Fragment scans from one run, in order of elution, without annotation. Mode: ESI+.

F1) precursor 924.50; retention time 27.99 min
Mass:
922.0670,914.2019,911.2239,909.2767,907.2720,906.2897,906.2259,738.3594,712.3747,710.3482,696.3930,642.4753,636.4238,634.4326,537.6046,536.5770,114.8923,112.8968
rel_int:
485,320,160,80,1000,239,159,144,353,141,140,201,402,201,245,245,113,354

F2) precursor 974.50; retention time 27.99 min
Mass:
970.1940,968.6945,955.1952,954.3093,953.3280,900.1925,881.3795,876.3178,754.3706,708.3622,632.4099,624.4655,622.4414,606.5551,570.4969,560.5428,114.8904,112.8939
rel_int:
1000,214,213,283,212,206,204,271,567,461,577,229,286,508,219,217,260,430

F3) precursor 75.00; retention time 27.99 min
Mass:
72.0480,70.0406,69.0448,67.0550,65.0404,61.0357,60.9905,60.0810,59.0499,58.9932,58.0317,56.0511,55.9342,55.0546,54.0052,53.0381,53.0034,51.0249
rel_int:
43,28,410,110,109,265,79,105,1000,159,52,102,38,101,75,149,210,133

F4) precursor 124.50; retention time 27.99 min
Mass:
122.1018,121.0297,118.0873,109.0125,108.0825,91.0554,77.0393,73.0655,72.9385,72.0814,69.0710,67.0545,65.0393,59.0728,59.0498,58.0664,57.0721,55.0554
rel_int:
162,204,1000,97,106,107,107,327,94,139,96,102,256,93,374,365,115,154

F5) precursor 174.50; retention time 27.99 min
Mass:
163.0425,149.0252,141.9569,135.0979,107.0862,97.9695,91.0539,84.9591,81.0692,79.0533,77.0382,73.0665,69.0689,65.0396,59.0489,56.9410,55.9330,55.0530
rel_int:
400,1000,620,364,393,848,424,705,373,442,447,445,358,437,363,764,427,375

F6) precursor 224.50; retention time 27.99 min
Mass:
220.1823,219.1763,217.1077,214.0878,209.1526,207.1718,206.1628,205.1596,177.1292,177.0533,165.0559,159.0672,158.0281,149.0233,145.1005,141.9589,129.0681,77.0387
rel_int:
543,374,261,185,196,175,213,1000,187,241,156,277,132,792,169,148,146,133

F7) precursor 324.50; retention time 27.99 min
Mass:
317.1173,295.1859,279.1602,257.2398,250.9984,223.0994,205.0887,199.1705,197.9297,159.1039,153.0690,129.0680,114.8934,112.8965,111.1133,107.0852,98.9837,69.0702
rel_int:
899,493,725,522,568,592,489,536,994,453,488,450,852,1000,724,468,719,707

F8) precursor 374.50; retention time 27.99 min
Mass:
372.0986,371.1054,358.0710,357.0742,356.0723,355.0733,351.9341,295.8672,285.0164,283.0602,281.0504,268.9961,267.9963,266.9987,199.9281,167.0351,149.0246,73.0469
rel_int:
173,469,81,218,400,1000,109,80,85,85,160,124,180,629,88,85,440,180

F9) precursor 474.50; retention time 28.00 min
Mass:
462.1418,459.1729,447.1196,446.1196,445.1208,431.0840,430.0915,429.0853,370.1211,369.1214,343.0190,342.0156,341.0141,295.1034,281.0514,221.0831,207.0337,147.0628
rel_int:
237,172,324,460,841,175,291,614,172,226,194,180,1000,332,197,318,177,358

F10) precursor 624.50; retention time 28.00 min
Mass:
613.1830,612.1868,611.1873,610.1901,609.2773,577.1266,489.0606,400.9957,357.0699,356.0731,355.0715,334.6902,295.1021,281.0501,267.0026,221.0864,147.0699,112.8981
rel_int:
193,571,745,1000,68,40,60,53,102,162,603,58,41,93,78,180,42,41

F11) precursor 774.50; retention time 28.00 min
Mass:
762.3709,761.2158,760.2127,759.2338,759.1535,758.2232,690.4099,642.4722,636.5081,584.5183,504.1077,486.5523,429.1067,355.0609,282.0550,281.0592,114.8933,112.8962
rel_int:
181,515,812,725,180,1000,172,276,220,211,172,192,181,186,220,387,271,327

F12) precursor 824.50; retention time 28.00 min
Mass:
822.7565,810.7333,810.3875,777.4219,712.3751,614.4064,591.5303,560.4896,518.5170,503.1074,357.0667,355.0821,336.6970,314.7054,281.0442,263.2333,114.8915,112.8969
rel_int:
324,966,483,630,302,280,413,669,258,254,214,430,415,301,573,275,304,1000

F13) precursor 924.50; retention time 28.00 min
Mass:
922.0276,912.2351,907.2632,906.2786,905.2830,885.2667,868.2934,860.3715,714.4800,712.3541,687.4208,484.5793,322.7177,272.7860,262.7546,260.7577,114.8946,112.8964
rel_int:
1000,247,721,224,197,146,96,192,175,197,65,144,88,81,201,53,53,96

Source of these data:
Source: Homo sapiens
Acquired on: TripleTOF 5600+
Material: serum
Clinical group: NASH with hepatocellular carcinoma
Method: SWATH positive mode
Project: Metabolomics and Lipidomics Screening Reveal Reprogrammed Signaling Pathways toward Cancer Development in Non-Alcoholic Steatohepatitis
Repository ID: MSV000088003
